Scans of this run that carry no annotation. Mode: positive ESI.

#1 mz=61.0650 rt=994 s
61.0109, int 34
61.0399, int 18
61.0650, int 100

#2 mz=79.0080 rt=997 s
61.0108, int 34
62.0187, int 8
63.9979, int 100

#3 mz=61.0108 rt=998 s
61.0109, int 29
61.0399, int 14
61.0650, int 100

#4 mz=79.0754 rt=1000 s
61.0108, int 34
62.0187, int 8
63.9979, int 100

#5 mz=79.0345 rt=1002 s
61.0109, int 34
62.0187, int 8
63.9979, int 100

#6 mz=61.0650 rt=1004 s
61.0109, int 28
61.0399, int 14
61.0650, int 100

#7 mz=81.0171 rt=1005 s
63.0066, int 21
64.0145, int 5
65.9937, int 60
79.0543, int 3
81.0172, int 100

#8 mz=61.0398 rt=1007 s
61.0109, int 27
61.0399, int 13
61.0650, int 100

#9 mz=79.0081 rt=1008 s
61.0108, int 35
62.0186, int 8
63.9979, int 100

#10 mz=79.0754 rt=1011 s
61.0108, int 35
62.0187, int 9
63.9979, int 100

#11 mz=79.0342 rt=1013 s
61.0108, int 35
62.0186, int 8
63.9979, int 100

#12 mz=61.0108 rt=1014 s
61.0109, int 27
61.0399, int 13
61.0650, int 100

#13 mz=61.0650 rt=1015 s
61.0109, int 24
61.0399, int 11
61.0650, int 100

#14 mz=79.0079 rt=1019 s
61.0109, int 33
62.0187, int 8
63.9979, int 100

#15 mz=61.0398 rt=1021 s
61.0109, int 26
61.0399, int 13
61.0650, int 100

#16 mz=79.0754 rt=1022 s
61.0109, int 35
62.0187, int 8
63.9979, int 100

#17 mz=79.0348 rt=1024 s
61.0109, int 34
62.0187, int 9
63.9979, int 100

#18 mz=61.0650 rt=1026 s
61.0110, int 24
61.0400, int 11
61.0651, int 100

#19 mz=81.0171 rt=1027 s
63.0066, int 21
64.0145, int 5
65.9937, int 59
79.0543, int 2
81.0172, int 100

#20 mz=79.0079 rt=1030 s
61.0109, int 34
62.0187, int 8
63.9979, int 100

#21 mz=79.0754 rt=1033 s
61.0109, int 35
62.0187, int 8
63.9979, int 100

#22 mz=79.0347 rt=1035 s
61.0109, int 34
62.0187, int 8
63.9979, int 100

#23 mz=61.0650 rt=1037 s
61.0109, int 25
61.0399, int 12
61.0650, int 100

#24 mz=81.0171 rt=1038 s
63.0066, int 21
64.0145, int 5
65.9937, int 60
81.0172, int 100

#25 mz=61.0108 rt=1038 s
61.0109, int 24
61.0399, int 11
61.0650, int 100

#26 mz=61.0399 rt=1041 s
61.0109, int 25
61.0399, int 10
61.0650, int 100

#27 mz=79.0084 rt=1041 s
61.0109, int 34
62.0187, int 8
63.9979, int 100

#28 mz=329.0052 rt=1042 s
98.9844, int 100
174.9925, int 7
269.1901, int 5
283.1698, int 6
293.1904, int 4
311.1637, int 10
311.2005, int 11

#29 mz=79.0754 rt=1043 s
61.0109, int 35
62.0187, int 8
63.9979, int 100

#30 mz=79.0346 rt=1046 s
61.0109, int 35
62.0187, int 8
63.9979, int 100

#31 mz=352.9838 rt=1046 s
81.0700, int 61
95.0858, int 67
107.0855, int 76
109.1016, int 76
121.1014, int 68
127.0369, int 61
139.0158, int 97
274.9793, int 88
307.1696, int 60
321.1509, int 59
335.1639, int 98
335.2018, int 68
335.2214, int 67
352.9846, int 100

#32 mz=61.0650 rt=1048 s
61.0110, int 23
61.0400, int 10
61.0651, int 100

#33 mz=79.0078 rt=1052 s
61.0109, int 35
62.0187, int 8
63.9979, int 100

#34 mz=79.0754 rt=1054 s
61.0109, int 33
62.0187, int 8
63.9979, int 100

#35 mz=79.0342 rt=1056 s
61.0109, int 34
62.0187, int 8
63.9979, int 100

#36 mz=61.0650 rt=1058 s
61.0109, int 21
61.0399, int 11
61.0650, int 100

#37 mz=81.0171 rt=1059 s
63.0066, int 21
64.0145, int 5
65.9937, int 59
81.0172, int 100

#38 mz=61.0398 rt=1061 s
61.0109, int 25
61.0399, int 11
61.0650, int 100

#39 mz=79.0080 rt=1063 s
61.0109, int 34
62.0187, int 8
63.9979, int 100

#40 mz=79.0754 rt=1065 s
61.0109, int 34
62.0187, int 8
63.9979, int 100

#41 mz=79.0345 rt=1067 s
61.0109, int 34
62.0187, int 8
63.9979, int 100

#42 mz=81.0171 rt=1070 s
63.0066, int 22
64.0145, int 5
65.9937, int 59
79.0543, int 2
81.0172, int 100

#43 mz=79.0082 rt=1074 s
61.0109, int 35
62.0187, int 9
63.9979, int 100

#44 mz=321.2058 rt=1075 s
81.0700, int 17
93.0703, int 18
95.0857, int 20
107.0857, int 25
109.1014, int 16
121.1012, int 21
123.1171, int 11
133.1015, int 13
135.1171, int 27
149.1326, int 20
275.2005, int 11
303.1576, int 11
303.1955, int 73
321.2040, int 100

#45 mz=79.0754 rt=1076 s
61.0108, int 35
62.0187, int 8
63.9979, int 100

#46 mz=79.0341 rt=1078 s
61.0109, int 34
62.0187, int 8
63.9979, int 100

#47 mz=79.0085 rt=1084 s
61.0109, int 35
62.0187, int 8
63.9979, int 100

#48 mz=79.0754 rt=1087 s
61.0108, int 35
62.0186, int 8
63.9979, int 100

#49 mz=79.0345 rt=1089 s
61.0108, int 34
62.0187, int 8
63.9979, int 100

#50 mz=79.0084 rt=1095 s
61.0108, int 35
62.0187, int 8
63.9979, int 100

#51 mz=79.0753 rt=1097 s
61.0108, int 35
62.0186, int 8
63.9979, int 100

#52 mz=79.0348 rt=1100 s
61.0109, int 34
62.0187, int 8
63.9979, int 100

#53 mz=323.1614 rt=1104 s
81.0700, int 11
95.0857, int 18
107.0855, int 10
109.1014, int 11
121.1014, int 11
135.0807, int 13
142.0689, int 10
247.1681, int 10
287.1644, int 9
291.1575, int 10
305.1559, int 18
305.1912, int 12
305.2104, int 11
323.1653, int 100

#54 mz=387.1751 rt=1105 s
118.9718, int 11
120.9874, int 100
311.1596, int 27

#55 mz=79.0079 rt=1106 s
61.0108, int 35
62.0187, int 9
63.9979, int 100

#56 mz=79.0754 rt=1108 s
61.0108, int 35
62.0187, int 9
63.9979, int 100

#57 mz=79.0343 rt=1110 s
61.0108, int 34
62.0187, int 8
63.9979, int 100

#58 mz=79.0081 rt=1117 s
61.0108, int 34
62.0187, int 9
63.9979, int 100

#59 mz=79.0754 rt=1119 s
61.0108, int 35
62.0187, int 8
63.9979, int 100

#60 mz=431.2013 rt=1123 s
120.9874, int 10
162.9980, int 32
165.0137, int 49
355.1858, int 100

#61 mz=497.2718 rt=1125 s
229.0684, int 12
231.0840, int 100
421.2562, int 36

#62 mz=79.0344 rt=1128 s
61.0108, int 34
62.0187, int 8
63.9979, int 100

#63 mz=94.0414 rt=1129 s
55.0181, int 1
65.0387, int 2
66.0466, int 20
92.0577, int 2
94.0415, int 100

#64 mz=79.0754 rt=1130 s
61.0108, int 35
62.0187, int 9
63.9979, int 100

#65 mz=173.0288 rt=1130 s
116.9664, int 5
130.9821, int 9
131.0858, int 4
144.9977, int 11
156.9977, int 6
159.0134, int 100
173.0291, int 29

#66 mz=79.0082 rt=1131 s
61.0108, int 35
62.0187, int 8
63.9979, int 100

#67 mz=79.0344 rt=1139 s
61.0108, int 34
62.0187, int 8
63.9979, int 100

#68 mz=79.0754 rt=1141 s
61.0108, int 34
62.0187, int 9
63.9979, int 100

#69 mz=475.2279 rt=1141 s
162.9980, int 20
165.0137, int 42
355.1858, int 100
475.2280, int 4

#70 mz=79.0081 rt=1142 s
61.0108, int 34
62.0187, int 8
63.9979, int 100

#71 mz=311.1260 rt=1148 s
95.0857, int 5
142.9388, int 100
209.1904, int 4
279.1933, int 4
311.1267, int 44

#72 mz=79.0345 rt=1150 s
61.0108, int 35
62.0187, int 8
63.9979, int 100

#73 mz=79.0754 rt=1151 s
61.0109, int 35
62.0187, int 8
63.9979, int 100

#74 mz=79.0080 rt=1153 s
61.0108, int 35
62.0187, int 8
63.9979, int 100

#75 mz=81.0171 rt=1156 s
63.0067, int 22
64.0145, int 5
65.9937, int 61
81.0172, int 100

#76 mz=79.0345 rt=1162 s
61.0108, int 35
62.0186, int 9
63.9979, int 100

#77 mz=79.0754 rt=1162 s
61.0109, int 34
62.0187, int 9
63.9979, int 100

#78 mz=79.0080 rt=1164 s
61.0108, int 34
62.0187, int 8
63.9979, int 100

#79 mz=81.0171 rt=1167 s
63.0067, int 21
64.0145, int 5
65.9937, int 60
79.0544, int 2
81.0172, int 100

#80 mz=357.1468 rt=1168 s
62.9821, int 1
75.9596, int 1
81.0700, int 1
94.9284, int 1
95.0858, int 2
199.1494, int 1
242.1104, int 1
277.9104, int 1
313.2154, int 2
325.1786, int 1
325.2145, int 2
329.1733, int 2
339.1943, int 3
357.1476, int 100

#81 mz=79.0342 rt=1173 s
61.0109, int 34
62.0187, int 8
63.9979, int 100

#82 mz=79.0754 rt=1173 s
61.0109, int 33
62.0187, int 8
63.9979, int 100

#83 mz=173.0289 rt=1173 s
116.9664, int 5
130.9821, int 10
144.9978, int 10
156.9978, int 6
159.0135, int 100
173.0292, int 27

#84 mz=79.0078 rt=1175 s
61.0109, int 34
62.0187, int 8
63.9979, int 100

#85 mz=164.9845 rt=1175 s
86.9930, int 4
101.0086, int 14
104.9637, int 7
105.0037, int 9
109.0652, int 5
109.1014, int 5
119.0192, int 100
119.0859, int 6
133.0348, int 33
137.0298, int 28
147.0808, int 4
147.1171, int 4
151.0455, int 8

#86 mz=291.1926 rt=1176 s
89.0601, int 4
93.0701, int 4
95.0857, int 6
109.1013, int 6
121.1014, int 4
145.1017, int 4
149.0962, int 4
163.1118, int 4
217.1032, int 4
247.1485, int 4
249.1848, int 9
273.1848, int 5
273.2209, int 4
291.1932, int 100

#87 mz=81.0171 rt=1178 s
63.0067, int 22
64.0145, int 5
65.9937, int 61
81.0172, int 100

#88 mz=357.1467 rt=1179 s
62.9819, int 1
95.0856, int 1
107.0858, int 1
108.9059, int 1
121.1011, int 2
155.0383, int 1
273.1313, int 1
313.2146, int 1
325.2144, int 1
339.1359, int 1
339.1942, int 2
357.1476, int 100

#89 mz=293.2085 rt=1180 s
95.0861, int 6
123.0244, int 6
135.1171, int 7
174.1242, int 5
275.1991, int 9
293.2097, int 100

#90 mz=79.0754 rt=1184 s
61.0109, int 33
62.0187, int 8
63.9979, int 100

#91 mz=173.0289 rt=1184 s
116.9664, int 4
130.9821, int 9
144.9977, int 10
156.9978, int 6
159.0134, int 100
173.0293, int 26

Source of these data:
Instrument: Q Exactive HF
Setting: river, Luxembourg monitoring
Material: river surface water
Extract: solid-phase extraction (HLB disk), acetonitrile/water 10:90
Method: LC-HRMS Q Exactive HF, positive mode
Project: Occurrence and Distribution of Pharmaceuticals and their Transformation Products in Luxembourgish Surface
